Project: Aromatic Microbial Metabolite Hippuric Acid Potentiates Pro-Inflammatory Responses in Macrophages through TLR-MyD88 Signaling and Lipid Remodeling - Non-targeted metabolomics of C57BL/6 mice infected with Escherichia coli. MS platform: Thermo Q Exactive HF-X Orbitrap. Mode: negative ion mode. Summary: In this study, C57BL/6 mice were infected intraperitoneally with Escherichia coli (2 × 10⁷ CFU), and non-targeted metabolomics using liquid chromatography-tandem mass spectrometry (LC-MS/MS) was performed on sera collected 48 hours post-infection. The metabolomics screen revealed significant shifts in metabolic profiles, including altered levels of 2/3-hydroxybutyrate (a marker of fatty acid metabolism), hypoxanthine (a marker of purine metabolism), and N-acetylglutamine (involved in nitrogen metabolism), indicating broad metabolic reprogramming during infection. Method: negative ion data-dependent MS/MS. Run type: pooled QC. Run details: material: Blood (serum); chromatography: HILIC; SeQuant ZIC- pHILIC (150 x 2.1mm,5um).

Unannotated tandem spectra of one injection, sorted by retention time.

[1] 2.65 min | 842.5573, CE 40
59.062[9],
65.069[11],
75.035[10],
78.959[88],
125.001[24],
152.996[14],
255.233[100],
265.824[11],
279.232[47],
303.234[50],
317.250[15],
531.120[11],
721.472[13],
722.499[10]

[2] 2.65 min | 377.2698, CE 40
78.886[2],
78.959[6],
79.957[6],
113.935[3],
195.140[5],
278.117[6],
377.270[100]

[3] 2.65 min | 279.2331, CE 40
69.807[1],
69.812[1],
209.158[1],
238.022[1],
279.233[100]

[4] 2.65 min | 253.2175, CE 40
253.021[1],
253.050[1],
253.149[1],
253.218[100]

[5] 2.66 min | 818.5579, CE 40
60.993[3],
71.014[3],
78.959[64],
96.970[4],
125.001[29],
127.077[3],
152.995[14],
163.017[7],
179.011[7],
181.864[2],
182.058[4],
255.233[90],
278.225[4],
279.233[100],
293.250[4],
419.258[14],
563.716[3],
671.460[4],
697.480[17],
698.491[6],
741.530[3],
756.558[4]

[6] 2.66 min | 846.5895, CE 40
71.014[7],
78.959[74],
125.001[32],
152.996[16],
179.012[7],
185.024[6],
244.114[6],
279.233[100],
281.248[17],
283.265[82],
300.684[6],
304.237[11],
304.282[9],
447.287[13],
456.494[6],
531.085[5],
545.005[6],
678.895[8],
725.510[17],
726.522[7]

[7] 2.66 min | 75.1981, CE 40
56.736[100],
60.761[89]

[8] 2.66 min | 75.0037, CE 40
62.140[100],
62.784[94],
70.421[92]

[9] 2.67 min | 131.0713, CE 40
59.014[24],
85.066[86],
100.934[93],
115.921[100],
131.071[57]

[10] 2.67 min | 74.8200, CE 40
50.709[100],
51.186[99]

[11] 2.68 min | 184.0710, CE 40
83.060[3],
138.065[3],
140.081[100],
184.071[78]

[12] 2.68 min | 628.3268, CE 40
78.959[100],
125.001[14],
152.996[84],
251.802[14],
304.267[23],
311.755[15],
411.187[15],
481.236[46],
507.245[18]
